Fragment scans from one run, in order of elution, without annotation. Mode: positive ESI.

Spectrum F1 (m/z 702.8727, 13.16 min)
90.976   5
158.964   15
226.952   100
294.938   7
362.927   18
430.915   9

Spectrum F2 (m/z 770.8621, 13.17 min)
90.977   8
158.964   9
226.952   100
294.939   11
362.926   43
430.915   25
498.904   6

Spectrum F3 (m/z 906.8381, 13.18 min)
90.978   7
158.967   10
200.955   6
226.953   97
227.956   7
294.940   7
362.926   79
363.934   6
430.914   100
431.919   9
498.902   32
499.910   6
566.890   27
567.907   4
634.875   8
702.853   5
770.840   5

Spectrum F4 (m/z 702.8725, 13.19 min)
90.978   8
158.965   12
226.952   100
227.953   4
294.938   8
362.927   27
430.913   11

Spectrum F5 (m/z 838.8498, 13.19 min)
158.965   8
226.952   100
294.939   19
362.928   81
430.914   91
431.915   7
498.900   19
566.886   19
634.874   7

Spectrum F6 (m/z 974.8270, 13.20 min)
158.963   15
226.952   52
362.927   52
430.914   100
431.919   7
432.923   4
472.905   6
498.901   34
566.889   45
634.870   25
702.865   20
770.850   11
838.840   8

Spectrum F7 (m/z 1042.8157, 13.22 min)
90.977   6
158.963   8
200.956   8
226.952   84
294.939   12
362.927   24
363.926   8
430.915   100
498.900   43
499.904   12
500.907   6
566.883   76
567.892   7
634.875   63
635.878   17
702.864   48
767.819   9
770.853   43
771.868   8
772.866   6
838.837   25
907.860   6

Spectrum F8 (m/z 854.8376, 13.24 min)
90.979   7
158.965   18
200.950   19
226.952   100
242.941   6
306.902   11
308.883   7
310.930   20
336.928   15
362.925   17
374.885   9
378.917   46
404.915   9
430.920   17
442.876   11
446.891   23
514.892   36
540.888   7
582.869   11
583.880   9
650.871   10
651.861   8

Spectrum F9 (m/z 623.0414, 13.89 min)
289.944   4
331.955   8
351.965   4
393.970   11
413.978   8
415.972   9
455.990   16
457.984   5
475.995   16
477.990   28
540.006   87
541.010   8
558.018   27
623.032   100

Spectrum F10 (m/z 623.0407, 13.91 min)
289.942   5
331.953   5
351.961   4
393.971   14
413.979   9
415.971   9
455.989   12
457.984   6
475.994   13
477.988   29
540.006   83
541.008   10
558.017   27
623.032   100

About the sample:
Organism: Homo sapiens
Instrument: maXis
Study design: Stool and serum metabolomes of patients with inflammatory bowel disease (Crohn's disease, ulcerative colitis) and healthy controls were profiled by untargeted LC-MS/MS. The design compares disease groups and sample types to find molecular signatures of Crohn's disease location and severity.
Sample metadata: material: feces; clinical group: ulcerative colitis
Title: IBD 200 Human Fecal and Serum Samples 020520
